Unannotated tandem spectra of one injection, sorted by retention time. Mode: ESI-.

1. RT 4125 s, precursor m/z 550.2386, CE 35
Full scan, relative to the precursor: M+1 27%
308.0968(999), 272.1906(65),
254.0744(70)

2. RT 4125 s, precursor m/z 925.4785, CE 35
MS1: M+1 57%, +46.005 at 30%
877.6998(43), 793.4974(259),
775.6569(69), 763.5129(82),
745.6176(447), 731.6002(285),
713.4262(148), 701.5980(67),
613.6374(101), 595.3637(177),
569.5201(353), 551.5986(344),
549.4299(999), 537.5088(241),
533.3627(85), 523.5533(271),
453.4914(99)

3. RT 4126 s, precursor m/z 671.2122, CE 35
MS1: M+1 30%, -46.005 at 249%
653.8953(999), 653.1282(632),
639.2217(594), 638.3962(133),
635.2722(258), 627.1134(611),
625.1431(544), 624.1121(156),
597.2464(274), 583.1682(315),
575.1367(554), 554.2460(447),
553.2598(90), 535.5167(68),
519.0289(172), 517.0969(199),
508.1689(203), 507.1620(350),
456.2368(97), 424.9456(221),
418.3920(113), 404.3034(85),
395.1249(226), 369.2667(440),
340.2729(113), 324.9059(486),
275.0040(173), 225.1476(90)

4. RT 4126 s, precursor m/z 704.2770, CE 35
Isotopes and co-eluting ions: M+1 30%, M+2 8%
618.3572(347), 617.2752(555),
447.1652(43), 446.2441(199),
360.0945(262), 359.1654(999),
341.0955(148), 325.0143(73)

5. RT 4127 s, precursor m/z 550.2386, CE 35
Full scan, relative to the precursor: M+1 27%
308.0984(999), 290.1065(49),
272.0722(55), 254.1746(68)

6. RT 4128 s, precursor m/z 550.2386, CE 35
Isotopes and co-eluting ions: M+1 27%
309.1684(611), 308.0757(999),
291.0852(46), 290.0848(48),
272.1366(91), 254.0630(64)

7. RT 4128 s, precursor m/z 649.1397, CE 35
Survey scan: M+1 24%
640.0256(61), 632.3904(69),
631.6873(123), 630.8530(323),
617.6414(94), 612.4174(43),
605.4381(999), 604.8074(344),
603.5446(115), 598.7916(70),
595.3220(117), 571.5177(142),
556.8049(55), 515.5107(85),
465.3704(57), 460.4419(102),
437.3197(44), 415.1946(185),
397.3890(236), 393.0599(275),
388.0675(48), 375.2030(43),
361.1514(106), 259.1414(48),
223.0177(115)

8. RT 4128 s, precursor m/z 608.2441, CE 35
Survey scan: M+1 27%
590.2955(344), 576.0452(49),
572.7627(81), 564.4052(999),
563.4100(142), 546.6608(77),
540.4011(42), 528.4117(224),
512.8671(73), 465.2108(43),
453.3730(68), 441.1810(102),
438.2370(174), 427.2249(61),
353.3595(41), 317.3177(49),
308.1732(105), 290.0587(45),
270.1548(66)

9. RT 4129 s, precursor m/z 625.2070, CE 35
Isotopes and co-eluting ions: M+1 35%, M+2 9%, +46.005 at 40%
505.2098(147), 462.2524(279),
461.2361(999), 368.1093(60),
367.1108(127), 353.2711(41),
342.1669(46), 341.2058(211),
282.2163(40)

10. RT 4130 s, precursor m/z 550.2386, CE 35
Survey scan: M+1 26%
308.1013(999), 290.0897(59),
272.1840(69), 254.1363(66)

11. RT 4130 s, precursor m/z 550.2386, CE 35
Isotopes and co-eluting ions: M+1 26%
309.1793(598), 308.0792(999),
273.0746(42), 272.1082(59),
254.0749(61)

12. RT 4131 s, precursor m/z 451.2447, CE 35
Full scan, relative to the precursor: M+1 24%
433.1950(61), 405.2546(999),
373.2036(283), 345.2369(168)

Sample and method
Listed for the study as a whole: Petroselinum crispum, blank sample
Acquired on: LTQ-FT (Thermo Fisher Scientific)
Sample: organism: Petroselinum crispum; cultivar: Paramount; treatment: cultivation shelf grown, 34S labeled; tissue: root
Project: LC-MS analysis of parsley
